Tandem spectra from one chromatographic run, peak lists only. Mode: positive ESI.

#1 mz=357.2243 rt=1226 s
mz        int
56.943    2
71.085    1
73.052    3
87.043    3
115.043   2
124.992   1
168.998   3
252.954   5
269.000   4
315.178   21
357.225   100

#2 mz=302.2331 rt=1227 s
mz        int
55.056    24
56.970    2
72.082    100
118.086   52
170.863   26
217.052   8

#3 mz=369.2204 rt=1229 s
mz        int
56.052    2
56.969    7
121.067   8
138.091   5
151.011   9
165.068   4
167.003   3
167.042   5
187.073   33
187.091   4
193.044   2
195.069   21
207.068   7
211.062   29
221.089   5
223.101   10
233.080   5
238.994   6
239.071   5
239.102   5
251.092   100
257.124   7
306.152   19
323.142   9
324.148   8
324.163   27
333.171   51
333.185   8
351.178   23

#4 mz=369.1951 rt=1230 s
mz        int
110.978   10
121.065   9
159.046   3
159.079   2
181.048   8
187.072   3
187.079   12
195.063   3
207.073   8
210.997   2
211.064   21
221.051   1
223.096   5
239.065   2
251.094   34
251.115   1
272.054   5
324.155   7
324.177   4
333.164   17
333.178   7
351.179   3
351.189   9
369.197   100

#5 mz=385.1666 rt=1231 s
mz        int
70.959    4
126.947   23
134.986   12
177.003   21
223.008   15
227.027   31
227.043   50
267.062   25
267.073   100
349.144   62
367.169   30

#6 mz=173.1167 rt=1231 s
mz        int
55.056    6
55.936    15
55.945    5
56.949    14
62.985    17
71.065    7
72.941    17
76.022    7
90.904    100
90.976    3
129.044   7
158.065   3

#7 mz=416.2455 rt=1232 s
mz        int
132.016   3
154.067   6
211.071   18
212.067   14
302.150   30
334.178   25
370.197   100
416.248   40

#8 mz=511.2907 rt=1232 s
mz        int
72.083    11
93.073    3
120.080   43
166.083   15
199.153   5
219.150   93
247.142   75
265.149   100
301.187   4
321.072   7
346.193   2
346.210   7
346.225   7
511.291   59

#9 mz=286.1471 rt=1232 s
mz        int
65.043    13
69.074    5
77.041    8
107.044   10
136.070   7
136.078   37
150.097   12
192.137   100
238.152   10
240.134   89
240.160   15

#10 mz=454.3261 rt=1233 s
mz        int
93.045    3
110.070   14
112.086   6
156.078   8
408.299   9
408.323   3
408.341   5
413.282   13
454.327   100

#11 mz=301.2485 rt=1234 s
mz        int
56.971    22
72.083    19
74.053    25
86.096    14
86.102    41
127.008   100

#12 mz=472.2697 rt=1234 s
mz        int
72.079    2
196.078   3
223.093   28
223.106   9
225.080   13
239.086   10
240.098   4
256.130   9
256.144   3
268.127   4
283.109   8
283.121   6
284.128   30
300.113   11
300.139   1
328.153   4
366.185   14
366.226   5
366.246   5
384.237   6
410.210   7
410.230   47
428.239   52
428.270   3
472.265   100

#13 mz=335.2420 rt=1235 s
mz        int
55.939    6
133.067   9
141.076   12
149.022   28
149.060   100
158.098   21
163.032   10
169.065   7
175.078   7
176.046   7
181.129   14
191.030   10
191.062   37
193.052   21
196.090   7
197.060   14
203.072   18
205.038   11
205.055   47
207.066   4
213.106   15
214.923   11
217.111   15
221.089   4
227.107   34
229.109   4
229.125   8
230.098   19
233.077   27
245.120   36
247.099   42
249.065   38
249.088   4
273.110   52
273.131   17
291.123   92

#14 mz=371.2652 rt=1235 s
mz        int
73.048    30
101.060   3
111.046   3
129.056   5
133.014   4
147.065   3
149.044   3
178.966   5
191.007   2
205.011   3
206.996   5
207.033   5
222.935   8
248.990   14
250.179   2
250.968   40
265.017   10
266.999   100
268.980   5
281.053   17
285.011   3
339.030   2
355.069   37

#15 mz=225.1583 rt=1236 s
mz        int
69.070    7
73.045    5
74.937    2
77.043    29
120.992   14
165.073   4
166.985   11
177.975   4
192.998   100
209.029   100

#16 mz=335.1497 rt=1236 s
mz        int
143.066   5
149.025   46
149.064   11
175.077   24
191.066   64
197.065   6
205.041   13
233.082   7
245.119   14
247.083   7
247.096   29
249.088   14
273.109   100
273.121   15
291.122   57
291.136   23

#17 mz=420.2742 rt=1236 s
mz        int
57.075    9
71.088    13
85.099    6
124.038   100
149.022   98
150.029   23

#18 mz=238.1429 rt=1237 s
mz        int
56.966    8
65.036    13
65.045    8
80.050    17
80.059    5
81.057    9
84.965    14
95.069    39
96.080    10
96.085    47
98.975    10
108.075   16
108.084   45
122.092   23
133.908   12
136.073   24
150.907   6
164.137   20
210.144   100
210.155   15
220.085   23
221.080   23

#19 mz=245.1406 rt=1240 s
mz        int
70.069    5
87.048    6
115.048   11
120.085   15
127.051   10
130.062   10
142.055   11
143.073   18
144.084   11
154.058   6
154.071   12
156.079   42
158.060   6
158.096   23
169.090   6
170.099   18
171.109   6
173.082   6
184.066   6
184.078   10
202.089   18
202.126   18
230.116   100
245.144   10

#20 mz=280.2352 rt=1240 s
mz        int
57.071    4
65.039    4
68.057    3
80.063    2
81.072    3
94.036    2
101.065   2
121.030   9
149.023   100
150.025   79
156.897   6
201.038   9
202.051   16

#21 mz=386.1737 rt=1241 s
mz        int
55.938    5
127.995   15
138.986   16
155.984   6
193.126   6
206.043   58
224.046   14
227.038   41
240.079   35
267.052   22
267.071   78
268.079   100
286.090   77
386.170   62

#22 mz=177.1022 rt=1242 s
mz        int
55.935    8
55.939    17
56.945    8
65.044    32
71.930    36
72.939    100
82.981    5
84.956    52
89.943    21
94.898    24
96.962    36
131.001   16

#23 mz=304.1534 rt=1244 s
mz        int
69.034    7
69.073    17
72.936    17
72.942    16
77.038    7
84.962    2
91.055    96
111.119   38
113.050   8
127.864   3
128.872   26
130.889   12
137.058   38
142.083   12
143.862   56
144.077   7
144.084   9
144.863   5
161.871   13
172.861   100
174.878   16
184.862   21
188.110   18
196.920   11
226.878   4
263.006   13

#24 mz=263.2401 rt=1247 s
mz        int
56.051    3
56.968    8
72.936    29
77.040    16
84.963    7
91.057    18
105.034   18
128.876   13
128.999   17
145.086   4
201.885   21
215.217   42
245.235   6
263.243   100

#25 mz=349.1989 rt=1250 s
mz        int
91.051    19
170.127   5
240.132   6
349.197   100

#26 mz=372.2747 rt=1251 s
mz        int
73.048    31
74.050    11
111.049   4
129.052   4
133.012   4
134.016   2
147.064   4
148.071   3
178.961   5
179.966   6
192.000   4
207.997   4
208.030   6
222.933   3
223.933   10
248.991   6
249.990   19
250.969   26
251.967   41
265.025   3
266.019   11
266.998   36
267.999   100
268.978   3
269.976   3
281.052   12
282.053   22
286.010   5
309.210   3
327.070   3
336.202   3
340.026   3
354.211   2
355.094   4
355.121   5
356.069   58

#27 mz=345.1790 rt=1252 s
mz        int
96.081    3
128.065   6
143.085   20
160.071   7
171.075   5
172.114   42
173.102   9
188.102   10
227.842   8
242.152   100

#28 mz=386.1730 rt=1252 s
mz        int
55.937    13
72.937    10
86.094    6
144.949   14
200.044   26
200.055   25
214.919   52
227.027   9
228.044   9
327.205   32
341.096   100

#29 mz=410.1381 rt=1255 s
mz        int
84.961    12
86.102    4
113.945   19
149.022   5
196.982   6
207.044   45
238.924   14
293.206   23
364.124   100
364.145   17
410.143   72

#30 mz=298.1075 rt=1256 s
mz        int
73.048    5
105.030   18
171.857   9
190.995   15
192.002   20
208.035   31
248.984   11
249.990   60
266.020   91
282.049   100

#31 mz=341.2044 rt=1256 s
mz        int
69.068    4
91.052    10
114.057   17
152.063   100
181.066   14
182.066   49
182.119   21
215.019   8

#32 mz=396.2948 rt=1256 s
mz        int
55.060    6
57.035    44
59.051    9
99.081    34
117.095   8
146.061   13
157.113   9
157.126   65
215.165   11
221.959   59
278.015   10
378.137   22
379.265   100

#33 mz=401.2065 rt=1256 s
mz        int
223.091   4
238.102   15
238.121   6
244.119   12
254.151   4
257.124   20
283.143   15
284.155   21
295.172   70
297.154   8
339.211   36
341.080   41
341.171   90
359.194   50
359.225   22
383.191   10
401.207   100

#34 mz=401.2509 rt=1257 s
mz        int
170.092   1
238.098   2
244.107   2
254.169   1
257.124   3
284.146   1
295.186   9
297.159   2
315.203   1
341.105   5
359.204   11
401.252   100

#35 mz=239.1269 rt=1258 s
mz        int
55.937    3
55.942    8
56.964    4
56.969    11
134.891   4
134.898   12
141.062   17
148.108   26
152.906   13
156.887   100
167.894   14

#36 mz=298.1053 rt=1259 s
mz        int
84.958    4
105.029   5
164.982   17
190.994   24
191.998   25
205.016   6
206.009   57
249.999   42
266.024   90
281.051   7
282.050   100

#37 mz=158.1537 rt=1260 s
mz        int
53.942    3
54.949    10
55.058    5
55.937    5
56.966    3
57.073    9
57.940    17
60.987    42
63.007    9
70.065    5
71.952    4
72.937    13
72.989    100
84.042    4
89.043    2
91.056    4
102.099   17
115.053   38
116.062   5
116.976   66
117.059   9
128.052   2
140.043   23
142.061   13
142.076   8
143.069   11
143.075   19
156.080   19
158.154   25

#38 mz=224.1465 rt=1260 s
mz        int
51.945    3
56.944    3
67.054    4
72.939    2
74.047    5
75.030    3
96.941    9
115.003   3
115.058   3
116.005   3
118.996   7
119.997   5
133.013   3
134.014   6
136.935   5
137.968   9
141.940   3
147.900   3
150.025   3
151.020   3
154.885   3
160.955   3
161.954   9
162.972   5
163.971   13
164.981   8
165.983   15
176.976   4
190.011   6
191.006   10
192.000   100
207.018   3
207.032   3
208.031   98
209.014   3
210.006   4

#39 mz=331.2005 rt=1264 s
mz        int
98.986    43
156.142   19
195.049   4
271.828   4
313.040   100

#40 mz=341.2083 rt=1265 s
mz        int
77.043    6
91.055    6
114.057   19
133.093   4
151.060   6
152.062   38
154.067   25
155.067   25
165.067   28
167.011   9
167.082   7
170.091   8
178.957   4
181.075   51
182.078   100
182.117   52
199.032   4
199.083   7
200.090   7
202.939   4
210.075   40
210.108   7
210.997   9
215.027   12
227.089   14
228.096   14
228.105   5
229.036   33
236.864   7
247.046   16
247.053   4
263.126   10
265.074   8
295.152   3
295.179   16
323.194   11

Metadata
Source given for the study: vinegar
Mass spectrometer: Agilent 5977B,  TripleTOF5600
Sample: material: commercial vinegar
Project: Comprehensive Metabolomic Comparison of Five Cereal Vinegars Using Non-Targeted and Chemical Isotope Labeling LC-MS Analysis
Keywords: GC-MS, LC-MS
